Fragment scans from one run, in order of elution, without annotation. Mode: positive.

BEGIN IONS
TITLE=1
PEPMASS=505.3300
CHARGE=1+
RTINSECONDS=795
504.3214 32
505.3332 100
END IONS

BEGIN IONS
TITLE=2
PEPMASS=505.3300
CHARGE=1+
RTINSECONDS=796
504.3221 38
505.3337 100
END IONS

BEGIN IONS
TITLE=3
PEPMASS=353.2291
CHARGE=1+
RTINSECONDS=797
109.1009 2
121.0999 1
123.0800 2
133.0630 1
133.1001 2
157.1000 2
197.1306 1
215.1059 1
243.1365 4
253.1570 3
289.1555 1
289.8575 1
307.1676 3
307.2386 2
323.1432 1
335.1626 1
335.2346 2
353.2285 100
END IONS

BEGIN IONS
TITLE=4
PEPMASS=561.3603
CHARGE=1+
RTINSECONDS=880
561.3604 100
END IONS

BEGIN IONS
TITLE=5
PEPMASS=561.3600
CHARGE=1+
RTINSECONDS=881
561.3604 100
END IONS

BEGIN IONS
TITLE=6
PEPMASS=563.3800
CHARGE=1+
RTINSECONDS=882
562.3639 44
563.3750 100
END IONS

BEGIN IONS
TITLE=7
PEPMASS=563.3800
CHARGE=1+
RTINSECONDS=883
292.0299 1
386.0707 1
563.3748 100
END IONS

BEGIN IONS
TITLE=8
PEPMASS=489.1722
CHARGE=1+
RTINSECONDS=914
77.9002 32
99.0526 33
107.0849 55
119.0154 32
119.0849 51
139.0745 36
147.1165 31
149.0234 57
161.0475 31
255.1191 75
265.0821 35
272.7079 31
275.0885 100
373.0896 55
373.1624 71
428.9926 44
431.2946 78
471.2908 91
END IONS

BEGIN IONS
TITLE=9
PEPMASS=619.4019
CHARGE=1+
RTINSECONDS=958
619.4022 100
END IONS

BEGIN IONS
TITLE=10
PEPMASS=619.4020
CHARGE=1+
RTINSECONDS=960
619.4022 100
END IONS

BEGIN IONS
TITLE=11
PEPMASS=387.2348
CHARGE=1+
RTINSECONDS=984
185.0957 2
203.1064 2
329.2294 12
330.2324 2
387.2331 100
END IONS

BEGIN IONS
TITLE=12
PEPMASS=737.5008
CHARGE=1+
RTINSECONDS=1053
353.1735 1
737.5015 100
END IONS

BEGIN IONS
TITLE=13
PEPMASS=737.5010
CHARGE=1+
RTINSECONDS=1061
353.1723 1
737.5020 100
END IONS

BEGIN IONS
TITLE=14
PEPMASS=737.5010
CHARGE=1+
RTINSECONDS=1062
737.5013 100
END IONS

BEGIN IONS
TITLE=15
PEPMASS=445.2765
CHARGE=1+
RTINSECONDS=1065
387.2716 100
388.2748 22
END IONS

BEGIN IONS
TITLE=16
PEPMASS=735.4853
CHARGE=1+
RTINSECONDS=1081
728.9670 1
735.4852 100
END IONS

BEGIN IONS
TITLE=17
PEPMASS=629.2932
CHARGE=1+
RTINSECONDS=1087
277.1157 100
278.1185 9
292.1285 3
303.0949 50
304.0977 6
349.1883 38
350.1925 7
375.1667 8
376.1707 2
451.1582 37
452.1619 9
497.2509 12
498.2529 3
523.2313 31
524.2327 9
629.2936 88
END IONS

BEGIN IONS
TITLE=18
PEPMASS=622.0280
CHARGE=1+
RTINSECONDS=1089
125.9911 13
269.9366 14
287.9476 14
289.9424 21
331.9536 38
333.9492 12
351.9597 24
353.9561 13
393.9700 58
413.9767 27
415.9716 25
455.9864 39
475.9928 38
477.9884 57
524.3143 17
540.0054 100
558.0154 28
622.0284 95
END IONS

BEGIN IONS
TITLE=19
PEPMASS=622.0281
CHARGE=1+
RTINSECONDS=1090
125.9911 12
269.9375 11
289.9426 21
290.9260 15
329.9566 11
331.9524 33
333.9485 11
351.9598 21
393.9692 58
413.9763 27
415.9716 22
455.9865 44
475.9927 38
477.9884 62
524.3110 13
540.0048 96
558.0153 25
622.0273 100
END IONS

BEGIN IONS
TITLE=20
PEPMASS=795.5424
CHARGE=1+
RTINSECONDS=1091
712.2284 1
795.5428 100
END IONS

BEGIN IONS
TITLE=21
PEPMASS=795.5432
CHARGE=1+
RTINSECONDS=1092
505.3296 1
795.5439 100
END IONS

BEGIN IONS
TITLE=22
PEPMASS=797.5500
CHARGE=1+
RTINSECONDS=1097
314.9502 2
797.5486 100
END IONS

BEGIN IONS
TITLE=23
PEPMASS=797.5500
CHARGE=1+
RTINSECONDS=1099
576.1123 1
797.5485 100
END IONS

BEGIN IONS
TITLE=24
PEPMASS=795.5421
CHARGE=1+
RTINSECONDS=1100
795.5433 100
END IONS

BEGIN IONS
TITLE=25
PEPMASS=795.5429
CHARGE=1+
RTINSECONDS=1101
795.5431 100
END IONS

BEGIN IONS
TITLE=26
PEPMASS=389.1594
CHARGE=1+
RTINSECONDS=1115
91.0538 3
153.0033 2
171.0137 13
187.1112 6
229.0336 5
247.0452 100
287.0552 3
305.0676 6
323.0765 58
325.0524 2
END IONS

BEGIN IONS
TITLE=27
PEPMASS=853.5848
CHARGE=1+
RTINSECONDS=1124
845.4531 1
853.5837 100
END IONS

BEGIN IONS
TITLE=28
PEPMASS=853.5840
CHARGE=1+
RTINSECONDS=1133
853.5846 100
END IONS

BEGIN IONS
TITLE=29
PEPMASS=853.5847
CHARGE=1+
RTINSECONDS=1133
845.4722 1
853.5852 100
END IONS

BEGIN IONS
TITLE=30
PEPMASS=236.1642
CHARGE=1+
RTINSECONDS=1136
57.0696 18
83.0853 18
93.0696 16
150.0913 16
152.1063 18
156.1380 28
161.1192 17
162.0909 48
163.0990 80
166.0859 74
176.1431 100
178.1222 18
179.1064 18
180.1111 41
190.1579 16
191.1667 94
219.1610 34
224.0615 18
END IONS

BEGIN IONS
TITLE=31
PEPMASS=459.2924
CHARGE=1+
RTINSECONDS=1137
89.0593 100
123.0807 46
133.0857 53
397.2345 59
END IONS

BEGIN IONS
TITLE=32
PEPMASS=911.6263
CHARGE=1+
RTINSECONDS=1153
911.6260 100
END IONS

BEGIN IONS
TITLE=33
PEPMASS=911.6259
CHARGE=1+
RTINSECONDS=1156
331.2126 1
911.6264 100
END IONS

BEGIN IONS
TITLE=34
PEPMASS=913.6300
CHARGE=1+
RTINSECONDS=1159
557.3093 2
913.6327 100
END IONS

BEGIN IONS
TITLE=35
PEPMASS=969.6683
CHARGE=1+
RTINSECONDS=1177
88.9703 1
250.9125 1
647.0123 1
785.4531 1
969.6688 100
END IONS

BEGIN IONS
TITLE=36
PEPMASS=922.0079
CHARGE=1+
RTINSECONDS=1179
175.9881 32
247.9324 43
250.9119 32
256.9661 25
319.9334 26
321.9291 100
339.9398 21
341.9353 42
342.9181 20
433.9425 37
453.9488 56
454.9326 24
545.9560 23
565.9621 55
566.9530 14
677.9757 46
789.9888 38
922.0089 54
END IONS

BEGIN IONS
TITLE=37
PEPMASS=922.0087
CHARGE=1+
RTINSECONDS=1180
175.9882 28
247.9323 41
250.9119 32
256.9659 22
319.9333 28
321.9291 100
339.9395 23
341.9354 43
342.9184 23
433.9425 41
453.9488 56
454.9325 25
545.9556 27
565.9620 67
566.9505 14
677.9752 54
789.9890 39
922.0086 53
END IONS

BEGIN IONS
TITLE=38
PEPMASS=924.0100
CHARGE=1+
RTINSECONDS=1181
175.9882 24
247.9328 43
250.9117 33
256.9659 23
319.9322 25
321.9290 100
341.9351 39
433.9409 27
453.9460 44
454.9362 37
545.9594 28
565.9644 42
566.9656 41
567.9607 33
678.9846 30
679.9771 51
791.9933 41
924.0142 82
END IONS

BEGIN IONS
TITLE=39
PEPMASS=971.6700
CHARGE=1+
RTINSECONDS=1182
82.0197 2
85.9482 2
234.8409 2
252.9391 2
409.9955 2
418.1308 2
479.5479 2
585.4581 2
757.4808 2
830.6797 2
905.6468 2
971.6747 100
END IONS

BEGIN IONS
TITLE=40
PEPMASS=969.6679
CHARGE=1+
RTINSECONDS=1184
256.0172 1
331.2085 1
969.6688 100
END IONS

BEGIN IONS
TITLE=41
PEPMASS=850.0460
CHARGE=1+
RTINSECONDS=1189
175.9881 98
245.9368 39
254.9706 32
299.9279 47
319.9331 72
328.9675 36
339.9401 37
348.9739 37
359.9459 54
411.9404 37
431.9462 60
451.9538 62
471.9580 38
523.9537 49
543.9602 96
563.9669 81
675.9801 87
807.9997 100
END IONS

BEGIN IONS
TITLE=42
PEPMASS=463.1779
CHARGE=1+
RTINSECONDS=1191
52.0660 13
53.9312 14
99.9614 12
203.9087 12
212.1716 13
216.1182 13
220.8228 12
229.0018 19
303.0523 20
305.0324 100
307.8498 12
323.0430 26
334.7596 13
338.0330 14
341.1418 13
369.0402 13
433.0464 12
442.0318 14
END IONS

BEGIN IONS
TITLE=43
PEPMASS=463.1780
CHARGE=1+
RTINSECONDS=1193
50.9932 4
68.0752 3
69.0033 4
82.0974 4
124.9373 4
203.8342 4
228.9999 14
247.0108 4
297.6786 4
302.2271 4
303.0508 11
305.0323 100
323.0421 4
350.2766 4
415.8235 4
END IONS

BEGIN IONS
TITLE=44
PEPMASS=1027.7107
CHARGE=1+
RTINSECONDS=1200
51.8942 1
130.9938 1
201.0219 1
244.0662 1
296.8348 1
334.7037 1
354.9438 1
480.9497 1
490.6979 1
504.8778 1
537.9113 1
604.0051 1
624.3983 1
626.5577 1
677.6465 1
726.9791 1
1027.7098 100
END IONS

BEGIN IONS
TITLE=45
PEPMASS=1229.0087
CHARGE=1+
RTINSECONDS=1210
173.9924 12
175.9883 10
247.9325 35
250.9122 12
288.0020 11
321.9291 39
330.9060 100
342.9184 12
404.9029 83
424.9099 16
433.9432 10
453.9487 11
516.9163 54
536.9222 24
628.9303 28
648.9377 17
740.9417 12
760.9521 10
END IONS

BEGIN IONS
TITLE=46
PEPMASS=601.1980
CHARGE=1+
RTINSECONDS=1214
151.0240 2
169.0345 9
171.0474 4
225.0427 5
227.0550 11
229.0179 4
230.0459 5
230.9975 3
245.0658 100
247.0629 8
249.0403 4
269.1028 4
465.1099 86
467.1225 21
541.1401 8
END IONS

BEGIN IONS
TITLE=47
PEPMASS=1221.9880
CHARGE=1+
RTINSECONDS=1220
95.0100 13
245.9364 27
247.9320 100
248.9157 11
250.9116 83
265.9416 10
283.9105 10
369.9302 7
371.9251 11
389.9370 9
391.9322 43
392.9140 12
533.9345 15
553.9411 29
715.9542 12
877.9572 10
1039.9644 8
1221.9786 8
END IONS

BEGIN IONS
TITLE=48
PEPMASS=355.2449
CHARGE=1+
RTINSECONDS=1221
91.0571 2
285.0101 1
303.0209 1
355.2456 100
END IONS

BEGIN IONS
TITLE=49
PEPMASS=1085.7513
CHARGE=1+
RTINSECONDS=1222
78.0940 1
114.8455 1
116.1236 1
123.1557 1
196.1004 1
247.2956 1
269.2357 1
311.0640 1
342.9885 1
406.1902 1
570.3535 1
710.8946 1
727.0889 1
792.0692 1
1041.5919 1
1065.0413 1
1073.7202 1
1085.7515 100
END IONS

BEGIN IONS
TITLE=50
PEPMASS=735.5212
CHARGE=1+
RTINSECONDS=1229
694.5593 1
735.5217 100
END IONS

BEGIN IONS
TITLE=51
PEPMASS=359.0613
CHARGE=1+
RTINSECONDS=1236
91.0538 7
268.9784 87
269.9784 10
270.9576 2
272.9734 5
283.0304 12
285.0097 11
286.9889 51
287.9892 6
288.9682 13
290.9476 2
303.0199 5
303.1958 2
304.9996 25
306.0000 3
343.0305 3
345.0096 7
359.0616 100
END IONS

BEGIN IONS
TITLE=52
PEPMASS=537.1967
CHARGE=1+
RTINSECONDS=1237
91.0540 7
233.1535 7
265.0804 35
266.0844 18
268.9782 99
272.9732 7
283.0303 13
285.0080 13
286.9887 55
288.9684 18
303.0202 9
304.9991 32
345.0097 9
359.0616 100
361.0405 39
379.0525 6
405.2364 6
406.2393 18
END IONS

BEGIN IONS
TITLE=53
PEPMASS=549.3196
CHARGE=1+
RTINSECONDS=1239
233.1534 100
234.1566 12
549.3202 77
END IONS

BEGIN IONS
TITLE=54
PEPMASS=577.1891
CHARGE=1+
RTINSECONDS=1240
58.9556 4
91.9944 5
104.0774 4
121.9458 5
127.1185 4
133.8431 4
190.0412 4
217.0652 8
233.1536 100
237.7766 5
265.9645 4
437.4489 5
456.3375 5
470.5118 5
549.3221 8
577.1944 48
END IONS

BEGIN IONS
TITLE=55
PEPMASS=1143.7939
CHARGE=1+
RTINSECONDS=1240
90.3200 4
1143.7937 100
END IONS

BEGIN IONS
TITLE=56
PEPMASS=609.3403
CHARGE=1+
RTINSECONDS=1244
233.1533 100
285.0771 3
333.1112 8
341.1368 3
365.1743 3
389.1741 12
393.2048 5
403.1744 12
445.2369 14
449.2680 25
477.2598 3
489.2977 4
501.3006 6
503.3159 4
505.3317 5
549.3185 8
END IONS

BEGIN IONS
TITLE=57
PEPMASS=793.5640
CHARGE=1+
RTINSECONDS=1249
786.2925 1
793.5632 100
END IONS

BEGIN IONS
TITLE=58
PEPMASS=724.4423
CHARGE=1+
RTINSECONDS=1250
57.0695 2
104.1061 3
123.0802 100
149.0708 75
233.1535 6
247.1304 2
271.1439 77
297.1234 11
323.1130 10
327.2062 10
347.1474 3
353.0994 2
357.1346 6
361.1276 2
445.1861 3
549.2795 3
591.3257 3
END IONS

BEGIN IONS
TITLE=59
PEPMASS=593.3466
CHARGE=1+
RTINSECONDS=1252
233.1534 30
234.1568 4
361.1795 2
417.2436 3
449.2682 52
450.2717 14
477.2632 6
501.2983 3
505.3307 100
506.3339 32
END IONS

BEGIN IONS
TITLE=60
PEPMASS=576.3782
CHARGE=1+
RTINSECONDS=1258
86.9312 7
123.0803 100
166.1578 6
172.1606 6
224.0005 6
240.9099 8
262.0530 6
297.1231 40
319.3208 6
360.2925 6
360.9042 6
415.6971 9
455.3366 27
456.3348 30
495.3232 12
496.3310 7
529.6069 9
566.7150 6
END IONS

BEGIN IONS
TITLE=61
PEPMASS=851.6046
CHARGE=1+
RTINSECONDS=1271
74.9616 1
104.9647 1
109.9140 1
125.8778 1
142.1416 1
165.8691 1
386.0241 1
509.5435 1
517.3502 2
599.2012 1
851.6049 100
END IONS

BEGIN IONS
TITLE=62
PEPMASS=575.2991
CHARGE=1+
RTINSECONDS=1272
233.1532 5
247.1327 5
403.1535 2
431.1481 4
431.2195 1
455.3329 5
456.3364 1
487.2106 8
488.2153 2
505.2163 2
519.2448 2
519.3093 41
520.3124 15
521.3152 2
547.3036 3
560.2750 4
561.2827 3
575.2971 100
END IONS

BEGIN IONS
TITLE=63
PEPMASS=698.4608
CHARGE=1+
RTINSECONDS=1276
233.1530 63
234.1559 7
395.2209 13
421.2001 8
449.1942 6
449.2666 13
451.2832 100
452.2868 25
463.2469 6
467.2063 6
477.2583 9
479.2776 7
491.3140 8
505.3296 21
507.3453 31
508.3501 8
533.3644 9
535.3408 9
END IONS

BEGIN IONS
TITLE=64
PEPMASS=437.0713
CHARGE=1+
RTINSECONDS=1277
91.0540 5
268.9783 100
269.9782 8
272.9731 4
285.0095 19
286.9888 73
287.9890 5
288.9680 10
303.0203 8
304.9994 38
305.9998 3
316.8994 3
343.0289 4
345.0092 12
361.0408 90
362.0419 9
363.0200 3
379.0513 12
END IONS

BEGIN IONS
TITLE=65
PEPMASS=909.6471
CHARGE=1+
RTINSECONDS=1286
57.0523 1
57.9507 1
161.9444 1
187.1754 1
189.0475 1
231.9428 1
297.0640 1
367.8643 1
493.7047 1
621.7014 1
909.6463 100
END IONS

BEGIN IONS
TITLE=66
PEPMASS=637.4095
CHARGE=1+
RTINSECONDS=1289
147.1166 3
233.1533 19
337.0222 9
393.0864 9
433.2360 18
449.1438 3
451.2482 7
463.3165 4
491.3148 2
507.3096 100
535.3005 2
549.3566 39
END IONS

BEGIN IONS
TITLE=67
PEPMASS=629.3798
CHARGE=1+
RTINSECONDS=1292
456.2283 2
543.3443 11
544.3481 5
555.3074 54
556.3106 24
557.3123 5
573.3198 2
587.3334 48
588.3370 21
589.3392 3
629.3804 100
END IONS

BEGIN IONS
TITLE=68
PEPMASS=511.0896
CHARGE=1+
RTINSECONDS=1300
75.0257 6
79.0208 5
91.0572 42
93.0363 76
116.0526 6
167.0885 82
169.0678 100
268.9778 7
285.0094 15
303.0198 7
324.9867 5
342.9964 13
345.0093 63
359.0292 5
401.0173 11
417.0489 62
419.0284 11
435.0596 7
END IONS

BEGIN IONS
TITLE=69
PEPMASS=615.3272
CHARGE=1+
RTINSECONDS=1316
117.0096 2
247.7405 3
354.1074 27
355.1145 100
458.0935 2
469.2336 3
615.3257 66
END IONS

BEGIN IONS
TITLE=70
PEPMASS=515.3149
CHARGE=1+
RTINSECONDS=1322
459.2535 11
487.3198 100
515.3126 19
END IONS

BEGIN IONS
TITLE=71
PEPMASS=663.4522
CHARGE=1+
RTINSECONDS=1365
327.0782 5
383.1402 27
439.2027 75
440.2064 5
495.2653 100
496.2683 7
551.3279 5
END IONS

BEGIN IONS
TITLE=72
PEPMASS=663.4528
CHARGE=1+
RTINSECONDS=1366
93.1042 3
130.9949 3
134.9417 3
134.9496 3
144.1061 3
236.9131 3
245.1473 3
278.1222 3
301.0183 3
327.0767 5
361.7428 3
369.3695 3
383.1395 26
411.7203 3
439.2024 70
495.2650 100
551.3232 6
END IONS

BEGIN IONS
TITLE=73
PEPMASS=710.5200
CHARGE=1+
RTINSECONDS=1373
78.9618 4
79.1024 4
101.9197 4
166.9309 4
366.9242 4
383.1365 4
384.1397 7
424.0331 4
439.2034 15
440.2038 34
441.2081 30
450.2053 6
460.1195 3
495.2650 17
496.2679 91
497.2710 100
552.3329 13
553.3314 23
END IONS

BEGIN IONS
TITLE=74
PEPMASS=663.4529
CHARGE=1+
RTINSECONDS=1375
57.0697 2
327.0776 6
343.1304 4
383.1398 30
384.1432 9
439.2023 79
440.2053 32
495.2646 100
496.2679 51
551.3273 6
552.3317 4
END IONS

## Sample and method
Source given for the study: environmental samples
Instrument: Q Exactive
Preparation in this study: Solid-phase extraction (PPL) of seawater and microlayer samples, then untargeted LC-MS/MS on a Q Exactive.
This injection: material: dissolved organic matter; setting: seaspray mesocosm; extract: solid-phase extraction (PPL)
Dataset: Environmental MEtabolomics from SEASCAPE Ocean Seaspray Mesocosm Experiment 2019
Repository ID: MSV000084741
